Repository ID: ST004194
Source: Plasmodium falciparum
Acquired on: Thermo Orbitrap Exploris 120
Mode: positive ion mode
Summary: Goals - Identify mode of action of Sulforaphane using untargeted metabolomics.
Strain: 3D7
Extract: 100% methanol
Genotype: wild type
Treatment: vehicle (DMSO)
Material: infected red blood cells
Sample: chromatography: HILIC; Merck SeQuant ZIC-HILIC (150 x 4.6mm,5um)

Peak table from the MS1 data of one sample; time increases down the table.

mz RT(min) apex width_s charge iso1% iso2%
340.273 0.26 4.3e5 10 - - -
162.149 0.31 1.7e6 17 - - -
104.107 0.31 5.3e5 5 - - -
227.168 0.36 3.7e5 27 - - -
679.481 0.39 3.2e5 6 - - -
74.096 0.43 6.0e5 19 - - -
340.273 0.45 4.9e5 17 - - -
367.219 0.45 3.3e5 9 - - -
144.982 0.52 1.8e6 7 - - -
74.096 0.52 5.6e5 8 - - -
162.149 0.54 2.4e6 14 - - -
75.613 0.55 1.0e6 23 - - -
340.246 0.55 5.0e5 36 - - -
81.045 0.57 2.2e6 26 - - -
679.473 0.58 3.3e5 40 - - -
162.149 0.61 2.4e6 7 1 11 -
679.481 0.61 3.4e5 9 - - -
340.248 0.65 3.8e5 10 - - -
227.169 0.65 3.5e5 25 - - -
227.168 0.66 3.1e5 18 - - -
679.542 0.81 2.4e5 14 - - -
219.174 0.83 4.5e5 59 - - -
453.364 0.84 8.1e5 56 1 20 -
340.273 0.84 4.0e5 24 2 46 -
90.091 0.86 1.5e6 38 - - -
86.096 0.87 2.3e5 6 - - -
104.107 0.92 8.1e5 4 - - -
679.473 0.92 3.4e5 13 - - -
144.982 0.97 1.8e6 4 - - -
340.246 1.00 4.9e5 36 2 39 -
340.273 1.07 4.5e5 28 2 43 -
144.982 1.09 1.7e6 8 1 5 -
171.113 1.10 1.2e6 4 - - -
351.251 1.12 2.5e5 33 - - -
171.113 1.18 1.4e6 6 - - -
75.613 1.21 1.0e6 28 - - -
453.364 1.21 8.0e5 81 1 23 -
144.982 1.23 1.7e6 7 - - -
168.069 1.23 2.5e5 5 - - -
679.542 1.26 2.8e5 10 - - -
227.169 1.27 2.5e5 6 - - -
90.091 1.29 1.4e6 7 - - -
171.113 1.32 1.4e6 7 - - -
227.168 1.32 3.6e5 16 - - -
75.613 1.39 9.6e5 15 - - -
171.113 1.41 1.6e6 6 - - -
340.272 1.41 3.8e5 28 - - -
340.246 1.45 5.0e5 39 2 43 -
679.473 1.45 3.0e5 25 - - -
679.481 1.45 2.9e5 13 - - -
340.277 1.45 2.6e5 34 2 55 -
227.169 1.47 3.7e5 18 - - -
227.169 1.47 3.0e5 5 - - -
171.113 1.49 1.5e6 10 - - -
144.982 1.52 1.7e6 9 - - -
74.096 1.52 6.2e5 58 - - -
315.300 1.58 2.9e5 71 - - -
75.613 1.59 1.0e6 15 - - -
144.982 1.67 1.7e6 8 - - -
340.273 1.67 4.9e5 46 - - -
171.113 1.68 1.6e6 12 - - -
90.091 1.68 1.6e6 23 - - -
340.246 1.75 4.8e5 12 2 36 -
144.982 1.78 1.8e6 13 - - -
171.113 1.84 1.6e6 4 - - -
340.246 1.84 4.8e5 27 2 44 -
95.060 1.84 4.8e5 79 - - -
349.265 1.85 2.8e5 35 - - -
171.113 1.90 1.5e6 4 - - -
171.113 1.96 1.7e6 11 - - -
72.081 1.96 7.6e5 43 - - -
227.168 1.96 3.4e5 41 - - -
462.349 1.96 3.1e5 49 1 26 -
453.376 1.97 2.3e5 9 - - -
453.316 1.99 3.5e5 49 - - -
100.112 2.02 5.5e5 24 - - -
340.248 2.02 4.1e5 16 - - -
90.091 2.05 1.7e6 22 - - -
112.087 2.08 5.5e5 94 - - -
389.812 2.08 3.4e5 49 - - -
118.086 2.14 7.6e5 120 - - -
171.149 2.14 7.2e5 71 - - -
106.086 2.14 2.4e5 57 - - -
171.113 2.16 1.6e6 11 - - -
144.982 2.16 1.6e6 11 - - -
117.139 2.16 1.1e6 67 - - -
72.081 2.16 6.7e5 9 - - -
348.773 2.16 3.4e5 38 - - -
166.089 2.17 3.2e5 13 - - -
679.481 2.19 2.4e5 4 - - -
227.169 2.20 3.0e5 13 - - -
922.786 2.22 3.5e5 12 1 73 -
897.774 2.22 3.4e5 11 - - -
313.176 2.22 2.8e5 11 - - -
843.731 2.22 2.6e5 11 - - -
384.221 2.22 2.4e5 9 - - -
75.613 2.23 1.1e6 38 - - -
903.820 2.23 5.5e5 13 - - -
870.755 2.23 3.6e5 13 - - -
851.789 2.23 3.5e5 14 1 40 -
88.065 2.25 1.6e6 4 - - -
849.774 2.25 4.6e5 13 - - -
88.076 2.26 6.4e5 15 - - -
782.582 2.26 2.7e5 4 - - -
822.755 2.26 2.6e5 12 1 73 -
85.174 2.28 2.5e6 5 - - -
904.830 2.28 3.0e5 16 - - -
90.507 2.29 6.0e5 5 - - -
806.591 2.29 5.1e5 6 - - -
795.518 2.29 4.7e5 8 1 52 -
823.548 2.29 2.7e5 7 - - -
736.513 2.29 2.6e5 6 1 50 -
797.533 2.31 1.4e6 8 1 48 -
597.488 2.31 1.2e6 10 - - -
769.502 2.31 7.3e5 8 - - -
804.576 2.31 4.6e5 8 1 57 -
752.544 2.32 2.5e6 9 1 41 -
842.591 2.32 2.3e6 9 1 51 15
771.518 2.32 2.0e6 9 1 44 -
573.488 2.32 1.7e6 10 1 47 -
87.841 2.32 1.6e6 8 - - -
84.950 2.32 1.3e6 9 - - -
88.176 2.32 1.3e6 9 - - -
591.535 2.32 1.1e6 10 1 39 -
563.504 2.32 9.6e5 9 1 30 -
745.502 2.32 8.1e5 9 - - -
623.504 2.32 7.8e5 12 - - -
651.535 2.32 7.5e5 9 1 45 -
87.952 2.32 6.9e5 9 - - -
800.545 2.32 6.5e5 9 - - -
809.517 2.32 5.6e5 10 - - -
85.061 2.32 5.3e5 8 - - -
624.507 2.32 5.3e5 8 - - -
799.550 2.32 5.3e5 9 - - -
629.551 2.32 3.7e5 9 - - -
83.282 2.32 3.1e5 8 - - -
90.619 2.32 3.0e5 7 - - -
931.610 2.32 2.9e5 5 - - -
85.397 2.32 2.5e5 7 - - -
844.737 2.32 2.3e5 15 - - -
88.288 2.32 2.3e5 7 - - -
627.536 2.34 1.4e6 12 1 53 -
85.285 2.34 1.4e6 9 - - -
87.617 2.34 1.1e6 11 - - -
549.488 2.34 1.0e6 10 1 42 -
589.519 2.34 7.9e5 9 1 45 -
834.528 2.34 7.6e5 11 - - -
802.559 2.34 6.5e5 11 - - -
87.728 2.34 4.7e5 10 - - -
88.288 2.34 4.6e5 7 - - -
84.726 2.34 4.0e5 7 - - -
87.393 2.34 4.0e5 8 - - -
721.502 2.34 3.9e5 8 1 46 -
90.731 2.34 2.6e5 5 - - -
86.173 2.34 2.4e5 7 - - -
784.513 2.35 1.9e6 11 1 46 -
854.575 2.35 1.3e6 15 1 53 20
90.283 2.35 5.4e5 8 - - -
828.575 2.35 4.9e5 8 - - -
874.544 2.35 4.0e5 5 - - -
679.474 2.35 3.3e5 16 - - -
878.576 2.37 1.7e6 10 1 43 -
808.514 2.37 1.1e6 12 - - -
876.560 2.37 8.9e5 11 - - -
87.176 2.37 6.8e5 5 - - -
863.564 2.37 5.7e5 6 - - -
313.274 2.37 3.2e5 5 - - -
826.561 2.37 2.8e5 8 - - -
902.576 2.38 1.5e6 12 1 53 -
684.557 2.38 1.4e6 20 1 62 -
904.591 2.38 1.2e6 9 1 61 -
852.560 2.38 8.9e5 11 - - -
835.533 2.38 7.2e5 8 - - -
630.509 2.38 6.2e5 7 - - -
339.289 2.38 6.2e5 8 - - -
598.491 2.38 5.5e5 10 - - -
782.497 2.38 5.4e5 6 - - -
653.551 2.38 4.9e5 10 - - -
637.306 2.38 4.6e5 4 - - -
900.559 2.38 4.6e5 7 - - -
383.331 2.38 4.3e5 5 - - -
930.606 2.40 5.9e5 9 - - -
637.560 2.41 2.2e6 21 - - -
682.541 2.41 8.5e5 6 - - -
611.544 2.41 7.1e5 6 - - -
693.527 2.41 4.8e5 5 - - -
686.573 2.43 2.2e6 22 1 67 21
391.284 2.43 2.1e6 14 1 21 -
654.332 2.43 1.6e6 10 1 33 -
639.575 2.43 1.2e6 24 - - -
830.570 2.43 1.1e6 11 1 62 -
657.529 2.43 7.2e5 7 - - -
771.574 2.45 2.4e6 45 - - -
663.454 2.45 2.0e6 10 - - -
752.524 2.45 1.8e6 23 - - -
760.513 2.45 1.4e6 23 - - -
89.620 2.45 1.1e6 11 - - -
779.542 2.45 1.0e6 6 - - -
802.596 2.45 6.3e5 6 - - -
89.731 2.45 5.1e5 5 - - -
87.064 2.46 2.2e6 28 - - -
698.039 2.46 1.2e6 10 - - -
429.373 2.46 1.2e6 10 - - -
719.327 2.46 1.0e6 5 - - -
608.525 2.46 1.0e6 11 - - -
502.317 2.46 9.3e5 8 - - -
86.840 2.46 8.2e5 9 - - -
84.062 2.48 2.4e6 25 - - -
804.554 2.48 2.3e6 15 1 50 -
86.729 2.48 2.0e6 15 - - -
610.541 2.48 1.8e6 19 - - -
89.955 2.48 1.5e6 30 - - -
662.573 2.48 1.3e6 24 - - -
798.565 2.48 1.2e6 9 - - -
824.580 2.48 1.0e6 5 - - -
823.604 2.48 9.8e5 15 - - -
84.174 2.48 9.6e5 12 - - -
447.384 2.48 8.6e5 10 - - -
676.549 2.48 6.8e5 8 - - -
87.288 2.49 1.7e6 61 - - -
778.538 2.49 1.7e6 14 - - -
618.792 2.49 1.2e6 5 - - -
715.650 2.49 1.1e6 7 - - -
728.559 2.49 9.3e5 7 - - -
626.730 2.49 6.1e5 8 - - -
692.524 2.51 1.8e6 22 - - -
681.209 2.51 1.1e6 7 - - -
714.783 2.51 9.8e5 6 - - -
800.580 2.51 9.0e5 7 - - -
725.012 2.51 8.8e5 9 - - -
676.528 2.52 1.8e6 5 - - -
758.921 2.52 1.8e6 15 - - -
765.527 2.52 1.7e6 43 - - -
676.205 2.52 1.4e6 11 - - -
729.527 2.52 1.3e6 19 - - -
538.520 2.52 1.2e6 12 - - -
743.578 2.52 9.8e5 9 - - -
820.585 2.52 9.2e5 13 - - -
668.421 2.54 2.4e6 6 - - -
774.564 2.54 8.9e5 11 - - -
722.560 2.54 8.5e5 7 - - -
644.499 2.55 1.9e6 21 - - -
716.558 2.55 1.6e6 46 - - -
628.308 2.55 1.5e6 5 - - -
668.240 2.55 1.2e6 6 - - -
675.426 2.55 1.1e6 15 - - -
646.297 2.55 1.0e6 7 - - -
719.579 2.57 1.8e6 9 - - -
715.750 2.57 1.7e6 10 - - -
81.507 2.57 1.5e6 59 - - -
690.881 2.57 1.5e6 20 - - -
612.557 2.57 8.3e5 17 - - -
656.526 2.58 2.4e6 24 - - -
792.554 2.58 2.4e6 114 - - -
671.202 2.58 2.3e6 20 - - -
664.237 2.58 2.1e6 6 - - -
797.588 2.58 1.7e6 61 - - -
678.507 2.58 1.7e6 15 - - -
636.302 2.58 1.5e6 17 - - -
785.867 2.58 1.5e6 9 - - -
736.088 2.58 1.3e6 22 - - -
619.093 2.58 1.1e6 7 - - -
667.623 2.60 2.4e6 11 - - -
665.865 2.60 2.3e6 20 - - -
641.629 2.60 1.8e6 13 - - -
614.590 2.60 1.8e6 11 - - -
758.225 2.60 1.6e6 13 - - -
796.498 2.60 1.5e6 9 - - -
741.591 2.60 1.4e6 15 - - -
636.221 2.60 1.4e6 13 - - -
640.133 2.60 1.3e6 5 - - -
763.478 2.60 1.1e6 18 - - -
729.459 2.60 1.1e6 7 - - -
729.591 2.60 9.6e5 10 - - -
664.545 2.60 8.7e5 8 - - -
661.308 2.61 2.5e6 22 - - -
624.305 2.61 2.1e6 4 - - -
724.678 2.61 2.0e6 23 - - -
640.588 2.61 1.9e6 30 - - -
703.068 2.61 1.8e6 15 - - -
689.635 2.61 1.6e6 23 - - -
780.239 2.61 1.5e6 19 - - -
824.014 2.61 1.4e6 11 - - -
664.419 2.63 2.5e6 18 - - -
675.648 2.63 2.4e6 23 - - -
705.222 2.63 2.4e6 22 3 66 -
671.523 2.63 2.4e6 15 - - -
714.895 2.63 2.3e6 13 - - -
650.012 2.63 2.3e6 21 - - -
660.326 2.63 2.3e6 15 - - -
620.394 2.63 2.0e6 19 - - -
614.490 2.63 2.0e6 21 - - -
672.424 2.63 1.9e6 7 - - -
704.999 2.63 1.9e6 15 - - -
754.140 2.63 1.9e6 13 - - -
709.891 2.63 1.6e6 16 - - -
626.842 2.63 1.5e6 6 - - -
614.390 2.63 1.5e6 12 - - -
768.981 2.63 1.5e6 12 - - -
807.505 2.63 1.2e6 25 - - -
648.319 2.64 2.3e6 15 - - -
746.970 2.64 2.3e6 17 - - -
759.142 2.64 1.8e6 13 - - -
729.905 2.64 1.8e6 17 - - -
734.796 2.64 1.7e6 19 - - -
626.953 2.64 1.6e6 15 - - -
648.593 2.64 1.5e6 7 - - -
769.233 2.64 1.3e6 8 - - -
799.604 2.64 1.1e6 15 - - -
620.302 2.64 1.1e6 6 - - -
618.792 2.66 2.5e6 15 - - -
720.232 2.66 2.4e6 15 - - -
695.215 2.66 2.3e6 12 - - -
663.319 2.66 2.3e6 8 - - -
623.195 2.66 2.2e6 8 - - -
644.317 2.66 2.1e6 29 - - -
627.064 2.66 2.0e6 8 - - -
618.993 2.66 2.0e6 12 - - -
769.106 2.66 2.0e6 11 - - -
702.743 2.66 2.0e6 17 - - -
744.245 2.66 1.9e6 11 - - -
624.214 2.66 1.9e6 18 - - -
690.323 2.66 1.9e6 17 - - -
640.223 2.66 1.8e6 17 - - -
636.625 2.66 1.8e6 13 - - -
632.492 2.66 1.7e6 19 - - -
636.737 2.66 1.7e6 24 - - -
671.314 2.66 1.7e6 21 - - -
785.742 2.66 1.6e6 15 - - -
730.015 2.66 1.4e6 17 - - -
720.454 2.66 1.1e6 6 - - -
631.956 2.67 2.1e6 6 - - -
652.230 2.67 2.1e6 15 - - -
618.692 2.67 2.0e6 9 - - -
628.489 2.67 2.0e6 17 - - -
700.107 2.67 1.8e6 22 - - -
684.731 2.67 1.7e6 25 - - -
785.491 2.67 1.6e6 18 - - -
741.467 2.67 1.4e6 15 - - -
708.447 2.67 1.3e6 17 - - -
725.011 2.69 2.4e6 11 - - -
676.095 2.69 2.1e6 8 - - -
694.038 2.69 2.1e6 19 - - -
618.893 2.69 2.0e6 20 - - -
644.590 2.69 1.8e6 22 - - -
646.298 2.69 1.7e6 13 3 131 -
730.835 2.69 1.7e6 5 - - -
627.497 2.69 1.6e6 8 2 122 -
796.623 2.69 1.5e6 17 - - -
695.773 2.69 1.3e6 4 - - -
666.533 2.69 1.2e6 11 - - -
708.321 2.69 1.2e6 5 - - -
651.746 2.69 9.7e5 8 - - -
685.133 2.70 2.4e6 22 - - -
698.240 2.70 2.3e6 35 - - -
705.445 2.70 2.1e6 25 - - -
707.045 2.70 1.9e6 18 - - -
656.507 2.70 1.9e6 19 - - -
660.417 2.70 1.8e6 14 - - -
668.422 2.70 1.7e6 16 - - -
698.340 2.70 1.6e6 28 - - -
747.094 2.70 1.4e6 8 - - -
715.340 2.70 1.3e6 9 - - -
791.120 2.70 1.3e6 11 - - -
680.986 2.72 2.3e6 28 - - -
702.443 2.72 2.1e6 15 2 110 -
758.100 2.72 2.1e6 13 - - -
719.898 2.72 2.1e6 23 - - -
656.324 2.72 1.8e6 13 - - -
774.485 2.72 1.7e6 25 - - -
807.628 2.72 1.6e6 7 - - -
739.687 2.72 1.5e6 23 - - -
609.987 2.72 1.5e6 16 - - -
651.078 2.72 1.2e6 12 - - -
641.517 2.73 2.4e6 20 - - -
729.792 2.73 2.4e6 19 - - -
693.738 2.73 2.2e6 36 - - -
719.786 2.73 2.1e6 19 3 88 -
707.147 2.73 2.1e6 6 - - -
631.845 2.73 1.9e6 16 - - -
660.973 2.73 1.8e6 18 - - -
822.601 2.73 1.7e6 51 - - -
700.664 2.73 1.7e6 24 - - -
676.206 2.73 1.5e6 18 - - -
774.736 2.73 1.3e6 10 - - -
697.940 2.73 1.3e6 17 - - -
761.529 2.73 1.2e6 27 - - -
728.559 2.73 8.9e5 72 - - -
667.121 2.75 2.5e6 24 - - -
734.462 2.75 1.9e6 18 - - -
711.448 2.75 1.6e6 22 - - -
672.243 2.75 1.6e6 13 - - -
651.189 2.75 1.5e6 25 3 127 -
714.783 2.75 1.4e6 23 - - -
646.743 2.75 1.3e6 5 - - -
749.360 2.76 2.2e6 8 - - -
661.418 2.76 2.1e6 10 - - -
623.094 2.76 2.0e6 22 - - -
796.749 2.76 1.9e6 5 - - -
715.750 2.76 1.9e6 13 - - -
